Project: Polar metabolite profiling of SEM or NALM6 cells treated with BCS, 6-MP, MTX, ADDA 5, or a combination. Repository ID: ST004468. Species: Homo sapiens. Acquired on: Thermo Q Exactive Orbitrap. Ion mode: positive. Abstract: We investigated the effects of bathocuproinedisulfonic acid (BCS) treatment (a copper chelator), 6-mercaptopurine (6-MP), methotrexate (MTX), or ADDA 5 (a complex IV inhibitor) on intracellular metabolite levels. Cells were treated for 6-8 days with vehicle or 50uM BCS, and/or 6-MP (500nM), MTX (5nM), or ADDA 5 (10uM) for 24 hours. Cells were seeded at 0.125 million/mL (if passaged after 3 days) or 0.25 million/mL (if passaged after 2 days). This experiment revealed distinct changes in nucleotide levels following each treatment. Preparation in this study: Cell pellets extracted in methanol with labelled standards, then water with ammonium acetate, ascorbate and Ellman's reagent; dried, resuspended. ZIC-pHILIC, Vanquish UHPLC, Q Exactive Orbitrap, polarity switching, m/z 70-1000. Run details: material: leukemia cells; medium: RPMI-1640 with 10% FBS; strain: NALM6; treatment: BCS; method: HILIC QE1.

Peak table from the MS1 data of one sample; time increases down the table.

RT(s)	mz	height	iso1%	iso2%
162	435.219	4.4e5	-	-
162	224.102	4.4e5	-	-
162	221.169	4.2e5	-	-
162	194.092	4.2e5	-	-
162	341.117	4.1e5	-	-
162	475.074	4.0e5	-	-
162	363.166	3.9e5	-	-
162	193.077	3.7e5	-	-
162	126.102	3.5e5	-	-
162	103.086	3.5e5	-	-
162	271.055	3.2e5	-	-
162	100.112	3.2e5	-	-
162	89.060	3.0e5	-	-
162	385.096	2.9e5	-	-
162	451.026	2.5e5	-	-
162	188.128	2.5e5	-	-
162	152.016	2.3e5	-	-
162	277.129	2.3e5	-	-
162	84.044	2.2e5	-	-
162	124.098	2.1e5	-	-
162	359.371	2.1e5	-	-
162	142.097	1.8e5	-	-
162	394.124	1.5e5	-	-
162	120.055	1.3e5	-	-
164	189.113	8.0e5	-	-
164	181.026	2.5e5	-	-
164	226.118	2.4e5	-	-
164	117.066	2.3e5	-	-
164	148.087	2.0e5	-	-
164	234.148	1.8e5	-	-
164	192.076	1.6e5	-	-
164	413.021	1.2e5	-	-
166	151.050	4.6e5	-	-
166	414.005	2.3e5	-	-
166	115.050	2.3e5	-	-
167	229.070	7.0e5	-	-
169	196.119	3.0e5	-	-
169	178.108	2.5e5	-	-
170	199.107	7.9e5	-	-
170	438.220	4.4e5	-	-
170	138.091	4.1e5	-	-
170	237.086	2.6e5	-	-
170	104.070	2.2e5	-	-
170	548.228	2.1e5	-	-
170	87.055	1.5e5	-	-
172	82.052	8.5e5	-	-
172	283.092	8.0e5	-	-
172	418.069	6.1e5	-	-
172	721.506	5.7e5	-	-
172	312.114	5.5e5	-	-
172	518.256	5.5e5	33	-
172	795.607	5.2e5	-	-
172	443.092	5.1e5	-	-
172	299.087	4.6e5	-	-
172	659.074	4.3e5	-	-
172	506.257	4.1e5	-	-
172	208.154	4.0e5	-	-
172	239.102	4.0e5	-	-
172	170.044	3.8e5	-	-
172	139.123	3.8e5	-	-
172	328.109	3.8e5	-	-
172	351.064	3.6e5	-	-
172	297.134	3.2e5	-	-
172	537.191	2.9e5	-	-
172	796.582	2.7e5	-	-
172	112.075	2.6e5	-	-
172	188.055	2.6e5	-	-
172	631.078	2.6e5	-	-
172	394.124	2.6e5	-	-
172	278.074	2.5e5	-	-
172	472.915	2.5e5	-	-
172	356.167	2.2e5	-	-
172	219.124	2.2e5	-	-
172	341.043	2.2e5	-	-
172	386.162	2.2e5	-	-
172	748.525	2.1e5	-	-
172	276.195	2.1e5	-	-
172	349.048	2.0e5	-	-
172	410.373	2.0e5	-	-
172	428.384	1.9e5	-	-
172	182.081	1.5e5	-	-
172	282.116	1.4e5	-	-
172	198.148	1.4e5	-	-
174	327.118	8.0e5	-	-
174	834.599	5.2e5	-	-
174	806.569	5.1e5	-	-
174	226.070	4.3e5	-	-
174	324.064	4.2e5	-	-
174	307.038	4.1e5	-	-
174	182.092	4.0e5	-	-
174	154.097	3.5e5	-	-
174	349.096	3.5e5	-	-
174	209.092	3.2e5	-	-
174	112.087	3.1e5	-	-
174	492.014	2.9e5	-	-
174	109.076	2.7e5	-	-
174	445.177	2.6e5	-	-
174	329.134	2.3e5	-	-
174	370.167	2.3e5	-	-
174	294.108	2.3e5	-	-
